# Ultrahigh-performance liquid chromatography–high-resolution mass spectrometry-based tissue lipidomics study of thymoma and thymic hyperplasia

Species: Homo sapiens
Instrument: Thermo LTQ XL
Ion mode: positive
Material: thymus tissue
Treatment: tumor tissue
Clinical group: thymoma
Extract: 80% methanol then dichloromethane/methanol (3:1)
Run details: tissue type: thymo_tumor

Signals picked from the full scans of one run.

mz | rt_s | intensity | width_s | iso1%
660.421 | 61 | 2.0e5 | 5 | 28
336.310 | 61 | 1.5e5 | 5 | 12
326.377 | 62 | 4.2e5 | 5 | 16
506.322 | 62 | 2.6e5 | 5 | 16
402.393 | 62 | 2.4e5 | 5 | 14
662.437 | 62 | 1.8e5 | 5 | 26
358.367 | 63 | 2.0e6 | 5 | 20
280.263 | 64 | 1.6e6 | 6 | 19
650.438 | 64 | 9.4e5 | 7 | 28
559.518 | 64 | 7.6e5 | 5 | 31
297.290 | 65 | 2.6e5 | 5 | 18
532.338 | 66 | 1.5e5 | 5 | 21
428.373 | 67 | 3.1e5 | 6 | 16
808.568 | 67 | 2.6e5 | 5 | 28
676.453 | 67 | 2.5e5 | 6 | 28
526.312 | 67 | 2.0e5 | 5 | 17
678.432 | 67 | 1.7e5 | 7 | 26
824.562 | 67 | 1.3e5 | 6 | 38
354.336 | 67 | 1.2e5 | 6 | 11
638.402 | 69 | 4.1e5 | 5 | 20
676.417 | 69 | 1.1e5 | 6 | 28
846.547 | 69 | 1.1e5 | 7 | 43
121.122 | 69 | 1.1e5 | 66 | -
270.315 | 69 | 1.7e5 | 6 | 13
376.293 | 69 | 1.6e5 | 7 | 13
460.268 | 69 | 1.3e5 | 6 | 21
354.311 | 70 | 6.5e5 | 6 | 20
608.391 | 70 | 1.5e5 | 5 | 24
622.407 | 71 | 9.9e5 | 7 | 34
256.263 | 72 | 4.9e5 | 6 | 13
393.205 | 72 | 1.5e5 | 5 | 9
511.518 | 72 | 1.1e5 | 4 | -
524.370 | 73 | 2.1e6 | 7 | 28
537.534 | 73 | 5.3e5 | 4 | 30
508.338 | 74 | 2.1e5 | 7 | 13
104.106 | 75 | 5.8e5 | 8 | -
664.417 | 75 | 1.1e5 | 7 | 24
563.550 | 76 | 3.0e6 | 9 | 40
282.279 | 76 | 2.9e6 | 11 | 19
304.261 | 76 | 8.5e5 | 7 | 16
299.305 | 76 | 4.5e5 | 12 | 16
585.532 | 76 | 3.3e5 | 7 | 24
650.438 | 76 | 2.6e5 | 7 | -
580.359 | 77 | 1.4e5 | 14 | 20
482.323 | 78 | 1.1e6 | 7 | 20
688.454 | 79 | 2.8e5 | 6 | 27
664.454 | 80 | 4.6e5 | 7 | 28
344.261 | 80 | 1.1e5 | 6 | 13
608.391 | 81 | 1.6e5 | 7 | 20
546.435 | 82 | 1.7e5 | 5 | 19
678.470 | 86 | 6.4e5 | 10 | 33
460.268 | 89 | 1.2e5 | 14 | 18
852.594 | 91 | 1.2e5 | 11 | 39
836.601 | 92 | 2.7e5 | 8 | 33
102.127 | 95 | 1.6e5 | 18 | -
806.553 | 97 | 1.2e5 | 13 | 36
102.127 | 100 | 1.6e5 | 15 | -
788.543 | 102 | 4.2e5 | 22 | 36
790.558 | 102 | 2.4e5 | 12 | 34
284.294 | 106 | 5.9e5 | 8 | 19
567.581 | 106 | 5.9e5 | 7 | 36
593.597 | 107 | 7.1e5 | 7 | 39
283.274 | 108 | 4.4e5 | 8 | 18
310.310 | 109 | 6.7e5 | 9 | 19
619.612 | 109 | 4.0e5 | 7 | 36
327.336 | 109 | 1.2e5 | 7 | 17
391.283 | 110 | 3.2e5 | 9 | 20
436.341 | 111 | 1.5e5 | 7 | 17
456.440 | 112 | 5.8e5 | 7 | 26
309.290 | 112 | 1.1e5 | 8 | 15
367.335 | 116 | 5.3e5 | 8 | 27
401.340 | 118 | 2.2e5 | 9 | 20
814.558 | 119 | 1.8e5 | 12 | 35
856.568 | 122 | 1.6e5 | 13 | 33
368.424 | 123 | 3.6e5 | 9 | 24
113.107 | 133 | 1.3e5 | 53 | -
102.127 | 135 | 1.8e5 | 16 | -
431.178 | 136 | 3.3e5 | 9 | 22
177.033 | 142 | 1.2e5 | 18 | -
237.091 | 151 | 1.4e5 | 189 | -
113.107 | 151 | 1.4e5 | 23 | -
177.033 | 151 | 1.2e5 | 22 | -
102.127 | 156 | 2.0e5 | 8 | -
790.559 | 160 | 1.5e5 | 19 | 33
113.107 | 162 | 1.4e5 | 6 | -
240.268 | 162 | 1.1e5 | 12 | 13
102.127 | 163 | 2.0e5 | 23 | -
774.564 | 166 | 2.7e5 | 13 | 39
772.549 | 170 | 5.4e5 | 11 | 42
675.676 | 175 | 8.9e5 | 8 | 48
338.341 | 175 | 6.8e5 | 9 | 22
484.471 | 175 | 4.5e5 | 20 | 32
649.660 | 175 | 1.8e5 | 7 | 30
816.575 | 177 | 2.7e5 | 14 | 37
798.564 | 177 | 2.0e5 | 14 | 36
113.107 | 179 | 1.3e5 | 6 | -
311.305 | 180 | 1.1e5 | 10 | 15
818.589 | 181 | 1.2e5 | 22 | 32
774.564 | 183 | 1.6e5 | 12 | 34
113.107 | 186 | 1.4e5 | 15 | -
177.033 | 186 | 1.2e5 | 43 | -
102.127 | 187 | 2.1e5 | 9 | -
670.467 | 190 | 3.6e5 | 11 | 38
102.127 | 190 | 2.0e5 | 8 | -
642.435 | 191 | 1.3e5 | 9 | 30
102.127 | 192 | 2.1e5 | 9 | -
816.575 | 195 | 3.0e5 | 11 | 36
102.127 | 196 | 2.0e5 | 7 | -
772.549 | 198 | 2.9e5 | 17 | 40
113.107 | 200 | 1.2e5 | 4 | -
516.425 | 203 | 1.9e6 | 12 | 32
488.394 | 203 | 7.7e5 | 11 | 27
113.107 | 207 | 1.4e5 | 9 | -
798.564 | 210 | 1.9e5 | 18 | 36
177.033 | 214 | 1.2e5 | 19 | -
102.127 | 216 | 2.2e5 | 16 | -
113.107 | 220 | 1.5e5 | 22 | -
102.127 | 221 | 2.2e5 | 3 | -
102.127 | 222 | 2.1e5 | 9 | -
102.127 | 224 | 2.2e5 | 9 | -
113.107 | 234 | 1.4e5 | 13 | -
177.033 | 235 | 1.2e5 | 29 | -
698.499 | 239 | 4.6e5 | 9 | 44
670.467 | 240 | 1.9e5 | 9 | 38
102.127 | 242 | 2.2e5 | 16 | -
776.579 | 242 | 1.5e5 | 12 | 30
798.563 | 243 | 1.4e5 | 15 | 30
774.564 | 245 | 3.7e5 | 20 | 41
429.372 | 249 | 7.4e5 | 9 | 31
556.529 | 249 | 3.5e5 | 9 | 32
476.409 | 255 | 1.5e6 | 8 | 32
431.351 | 255 | 1.1e6 | 9 | 30
818.590 | 256 | 1.7e5 | 16 | 36
102.127 | 257 | 2.4e5 | 6 | -
113.107 | 259 | 1.3e5 | 10 | -
802.595 | 260 | 3.2e5 | 8 | 40
102.127 | 262 | 2.3e5 | 8 | -
800.580 | 264 | 6.9e5 | 11 | 45
113.107 | 264 | 1.3e5 | 8 | -
512.503 | 265 | 5.9e6 | 10 | 36
824.578 | 267 | 1.3e5 | 9 | 38
538.518 | 272 | 4.5e5 | 10 | 34
462.146 | 274 | 1.7e5 | 10 | 19
802.595 | 275 | 2.6e5 | 9 | 37
113.107 | 275 | 1.4e5 | 11 | -
102.127 | 276 | 2.5e5 | 8 | -
698.499 | 280 | 3.1e5 | 7 | 41
670.467 | 280 | 1.2e5 | 6 | 29
800.580 | 286 | 4.0e5 | 15 | 39
516.425 | 287 | 1.9e6 | 9 | 34
102.127 | 287 | 2.2e5 | 8 | -
544.456 | 288 | 3.7e6 | 10 | 34
102.127 | 291 | 2.3e5 | 6 | -
826.596 | 296 | 2.3e5 | 16 | 41
675.544 | 297 | 1.4e6 | 11 | 41
102.127 | 297 | 2.3e5 | 5 | -
102.127 | 302 | 2.4e5 | 4 | -
113.107 | 302 | 1.3e5 | 18 | -
701.559 | 307 | 1.6e6 | 11 | 44
102.127 | 308 | 2.3e5 | 5 | -
830.569 | 310 | 2.3e5 | 11 | 39
754.538 | 310 | 1.5e5 | 9 | 33
102.127 | 314 | 2.3e5 | 6 | -
113.107 | 316 | 1.3e5 | 15 | -
726.530 | 320 | 2.4e5 | 6 | 39
698.498 | 321 | 1.3e5 | 8 | 33
1153.720 | 322 | 2.4e5 | 5 | 51
826.596 | 325 | 5.4e5 | 9 | 41
102.127 | 325 | 3.2e5 | 15 | 5
730.538 | 326 | 1.1e6 | 7 | 42
802.596 | 326 | 4.3e5 | 8 | 36
113.107 | 326 | 1.4e5 | 13 | -
788.522 | 327 | 1.2e5 | 10 | 44
177.033 | 328 | 2.5e5 | 8 | 3
369.351 | 331 | 2.1e5 | 9 | 20
237.091 | 332 | 3.8e5 | 14 | 5
177.034 | 332 | 3.1e5 | 4 | 3
250.956 | 332 | 1.5e5 | 15 | 2
806.570 | 333 | 3.1e6 | 14 | 51
311.013 | 333 | 2.8e5 | 15 | 4
584.560 | 335 | 1.6e5 | 8 | 32
780.554 | 340 | 2.1e6 | 10 | 49
756.554 | 340 | 1.3e6 | 25 | 45
113.107 | 340 | 1.4e5 | 9 | -
842.589 | 341 | 1.2e5 | 9 | 42
689.559 | 343 | 3.0e6 | 10 | 43
102.127 | 345 | 3.3e5 | 9 | 6
876.560 | 347 | 3.3e5 | 9 | 33
782.570 | 349 | 3.2e6 | 11 | 48
902.576 | 349 | 4.0e5 | 9 | 41
832.584 | 354 | 2.0e5 | 10 | 38
764.522 | 355 | 1.7e5 | 9 | 31
540.534 | 356 | 4.5e6 | 11 | 37
768.553 | 356 | 2.3e5 | 10 | 37
719.570 | 365 | 8.1e5 | 11 | 41
536.165 | 365 | 6.9e5 | 12 | 49
102.127 | 365 | 2.5e5 | 21 | -
113.107 | 366 | 1.2e5 | 6 | -
240.268 | 369 | 3.9e5 | 10 | 16
631.495 | 369 | 2.0e5 | 8 | 33
283.299 | 369 | 1.3e5 | 9 | 14
241.252 | 369 | 1.2e5 | 9 | 11
572.488 | 373 | 1.8e6 | 12 | 37
744.554 | 373 | 3.7e5 | 11 | 37
544.456 | 374 | 1.1e6 | 11 | 32
806.571 | 377 | 9.9e6 | 12 | 51
832.585 | 382 | 1.1e6 | 12 | 51
576.549 | 382 | 1.2e5 | 8 | 34
102.127 | 387 | 2.3e5 | 21 | -
510.487 | 389 | 1.3e5 | 6 | 25
703.598 | 395 | 2.6e5 | 12 | 45
703.576 | 397 | 3.2e7 | 14 | 44
706.538 | 398 | 2.2e6 | 13 | 37
703.548 | 399 | 2.0e5 | 12 | 46
703.607 | 402 | 1.5e5 | 14 | 43
764.523 | 403 | 1.2e6 | 10 | 43
862.622 | 403 | 1.2e5 | 10 | 47
782.597 | 407 | 1.9e5 | 15 | 46
782.571 | 409 | 3.3e7 | 14 | 49
729.590 | 410 | 8.5e5 | 14 | 33
790.535 | 411 | 2.5e5 | 14 | 39
782.534 | 411 | 1.3e5 | 10 | 65
808.585 | 414 | 1.1e7 | 13 | 51
732.554 | 418 | 4.2e6 | 25 | 44
928.588 | 418 | 1.1e5 | 8 | 55
759.598 | 425 | 1.1e5 | 6 | -
834.600 | 427 | 8.2e5 | 13 | 42
758.631 | 427 | 1.2e5 | 9 | 54
759.572 | 428 | 2.1e7 | 14 | -
758.518 | 429 | 1.2e5 | 12 | 45
758.571 | 431 | 4.4e7 | 14 | -
760.575 | 431 | 5.5e6 | 14 | 12
836.542 | 432 | 7.0e5 | 15 | 44
700.572 | 435 | 6.6e5 | 10 | 35
740.524 | 439 | 1.3e6 | 12 | 40
854.573 | 441 | 1.1e5 | 14 | -
792.588 | 442 | 5.1e5 | 13 | 40
705.591 | 443 | 4.4e6 | 15 | 45
766.538 | 443 | 1.0e6 | 13 | 43
780.553 | 443 | 1.3e5 | 12 | 37
818.604 | 445 | 3.8e5 | 12 | 44
798.599 | 449 | 3.3e5 | 10 | 39
796.583 | 449 | 2.1e5 | 10 | 39
904.592 | 451 | 3.5e6 | 14 | 52
100.512 | 451 | 2.0e5 | 13 | -
524.502 | 452 | 1.2e5 | 8 | 24
809.588 | 454 | 8.0e5 | 19 | -
748.528 | 455 | 6.0e5 | 12 | 41
766.574 | 457 | 9.9e5 | 12 | 43
720.554 | 458 | 2.0e6 | 14 | 42
717.591 | 459 | 1.2e6 | 14 | 40
784.586 | 460 | 1.4e7 | 15 | 49
716.523 | 461 | 7.2e5 | 12 | 35
121.122 | 463 | 1.2e5 | 156 | -
810.600 | 468 | 3.8e6 | 16 | 49
746.570 | 468 | 1.3e6 | 16 | 42
812.544 | 468 | 8.8e5 | 16 | 41
742.539 | 469 | 6.3e5 | 13 | 42
838.557 | 469 | 1.9e5 | 14 | 37
102.127 | 470 | 1.5e5 | 24 | -
692.558 | 470 | 1.2e5 | 11 | 35
796.585 | 471 | 1.2e6 | 12 | 46
880.590 | 473 | 2.5e5 | 11 | 37
610.184 | 475 | 1.3e6 | 13 | 58
607.588 | 477 | 2.5e5 | 27 | 27
102.127 | 477 | 1.8e5 | 12 | -
562.529 | 478 | 1.9e5 | 32 | 26
768.591 | 481 | 4.5e6 | 15 | 48
568.565 | 481 | 6.8e5 | 13 | 37
837.618 | 481 | 1.7e5 | 13 | 19
756.555 | 484 | 4.5e5 | 13 | 38
794.606 | 485 | 3.8e6 | 15 | 50
782.569 | 487 | 1.6e5 | 15 | 34
766.539 | 489 | 2.3e5 | 13 | 36
788.544 | 490 | 5.3e5 | 19 | 37
102.127 | 490 | 1.8e5 | 9 | 5
600.519 | 491 | 2.5e5 | 9 | 25
572.487 | 491 | 1.3e5 | 10 | 25
718.574 | 492 | 1.8e5 | 24 | 30
772.586 | 495 | 1.4e6 | 13 | 46
834.602 | 498 | 7.1e6 | 14 | 54
724.528 | 498 | 1.6e6 | 14 | 45
810.602 | 499 | 3.4e6 | 15 | 49
750.543 | 503 | 5.2e5 | 17 | 34
768.553 | 503 | 2.3e5 | 15 | 35
268.300 | 504 | 1.5e5 | 15 | 13
680.481 | 505 | 6.4e6 | 13 | 46
663.453 | 505 | 7.4e5 | 13 | 37
121.122 | 505 | 1.3e5 | 49 | 6
708.512 | 506 | 7.1e6 | 18 | 49
736.542 | 506 | 3.2e5 | 17 | 37
152.331 | 506 | 1.1e5 | 7 | -
744.590 | 507 | 6.8e5 | 16 | 41
906.606 | 507 | 4.1e5 | 12 | 36
102.127 | 510 | 1.7e5 | 15 | -
770.605 | 512 | 2.8e5 | 13 | 40
102.127 | 513 | 1.9e5 | 12 | -
583.577 | 519 | 5.5e5 | 7 | 35
520.507 | 521 | 1.2e5 | 9 | 31
538.519 | 522 | 2.7e6 | 13 | 37
814.559 | 523 | 7.1e5 | 15 | 33
734.538 | 525 | 2.2e5 | 8 | 45
734.571 | 527 | 3.6e7 | 14 | 44
731.609 | 530 | 4.6e6 | 16 | 43
734.541 | 531 | 1.9e5 | 10 | 45
760.547 | 532 | 1.9e5 | 13 | 37
734.606 | 532 | 1.4e5 | 12 | -
760.646 | 534 | 1.3e5 | 23 | -
792.553 | 535 | 1.3e6 | 13 | 38
761.611 | 535 | 1.1e5 | 7 | 31
761.554 | 535 | 1.2e5 | 15 | 31
760.586 | 537 | 4.5e7 | 22 | 47
760.612 | 539 | 2.7e5 | 18 | -
760.634 | 539 | 1.4e5 | 21 | 51
760.554 | 540 | 2.5e5 | 19 | 53
810.627 | 540 | 1.6e5 | 16 | 62
810.561 | 541 | 1.6e5 | 10 | 51
760.560 | 542 | 2.8e5 | 6 | 48
810.601 | 543 | 2.8e7 | 17 | 51
836.616 | 544 | 1.8e6 | 17 | 41
770.603 | 546 | 1.3e5 | 16 | -
783.636 | 549 | 1.3e5 | 14 | 49
757.623 | 549 | 1.3e5 | 17 | -
809.652 | 555 | 1.3e5 | 15 | -
538.529 | 559 | 1.2e5 | 11 | 25
813.618 | 563 | 9.0e5 | 17 | 17
786.559 | 563 | 1.4e5 | 16 | 52
786.570 | 565 | 1.9e5 | 20 | 40
786.632 | 567 | 1.9e5 | 16 | 50
786.602 | 569 | 3.5e7 | 20 | 49
840.572 | 570 | 2.3e5 | 19 | 41
786.642 | 574 | 1.7e5 | 15 | 51
564.545 | 577 | 1.1e6 | 37 | 34
748.586 | 579 | 5.9e5 | 19 | 34
718.538 | 580 | 1.4e6 | 17 | 40
768.555 | 584 | 9.6e6 | 16 | 48
794.567 | 584 | 5.1e5 | 15 | 40
820.619 | 585 | 1.7e5 | 14 | 39
796.620 | 590 | 3.7e5 | 16 | 41
590.561 | 590 | 3.3e5 | 46 | 30
733.622 | 594 | 6.4e5 | 16 | 43
609.603 | 596 | 8.0e5 | 32 | 40
635.619 | 596 | 3.2e5 | 20 | 38
102.127 | 596 | 1.9e5 | 8 | -
102.127 | 599 | 1.9e5 | 9 | -
718.574 | 600 | 3.7e5 | 15 | 33
776.559 | 603 | 3.5e5 | 13 | 37
836.616 | 604 | 8.5e5 | 15 | 48
838.629 | 608 | 2.8e5 | 23 | -
684.203 | 609 | 5.6e5 | 15 | 57
812.617 | 610 | 1.5e7 | 18 | 51
790.560 | 610 | 3.7e6 | 29 | 47
748.585 | 610 | 9.4e5 | 18 | 39
752.558 | 610 | 1.8e5 | 17 | -
839.632 | 611 | 1.1e5 | 23 | 24
744.555 | 613 | 2.3e6 | 19 | 45
792.566 | 615 | 4.1e5 | 27 | 12
745.620 | 616 | 1.2e5 | 17 | -
121.122 | 617 | 1.3e5 | 86 | -
774.602 | 619 | 1.6e6 | 25 | 48
102.127 | 622 | 1.6e5 | 5 | -
720.591 | 626 | 3.2e6 | 19 | 45
102.127 | 628 | 1.8e5 | 6 | -
746.606 | 630 | 4.4e6 | 22 | 46
102.127 | 634 | 1.9e5 | 6 | -
662.571 | 635 | 1.5e5 | 14 | 31
634.539 | 635 | 1.4e5 | 15 | 33
102.127 | 638 | 1.9e5 | 6 | -
796.621 | 640 | 1.4e6 | 19 | 51
784.585 | 643 | 3.8e5 | 15 | 39
660.555 | 643 | 1.1e5 | 16 | 30
688.586 | 643 | 1.1e5 | 16 | 38
772.621 | 644 | 3.0e5 | 22 | 38
121.122 | 647 | 1.2e5 | 8 | -
794.569 | 648 | 4.8e5 | 15 | 41
596.597 | 648 | 4.8e5 | 15 | 41
102.127 | 648 | 2.2e5 | 5 | -
121.122 | 651 | 1.1e5 | 4 | -
770.570 | 656 | 1.8e6 | 17 | 48
800.614 | 656 | 1.2e5 | 48 | -
121.122 | 656 | 1.2e5 | 6 | -
752.559 | 658 | 1.2e6 | 18 | 48
102.127 | 659 | 2.1e5 | 8 | -
702.543 | 660 | 3.2e5 | 16 | 35
838.632 | 661 | 2.3e6 | 18 | 53
102.127 | 662 | 2.1e5 | 4 | -
121.122 | 663 | 1.2e5 | 12 | -
623.618 | 664 | 1.2e5 | 15 | 24
102.127 | 665 | 2.3e5 | 4 | -
102.127 | 670 | 2.4e5 | 5 | -
102.127 | 673 | 2.6e5 | 4 | -
638.571 | 674 | 3.9e5 | 18 | 39
610.540 | 674 | 3.6e5 | 16 | 39
113.107 | 674 | 1.1e5 | 11 | 5
102.127 | 676 | 2.5e5 | 4 | -
102.127 | 681 | 2.5e5 | 7 | 6
102.127 | 682 | 2.6e5 | 14 | 6
636.556 | 683 | 3.2e5 | 15 | 37
664.587 | 683 | 2.8e5 | 16 | 42
785.654 | 689 | 5.8e5 | 19 | 46
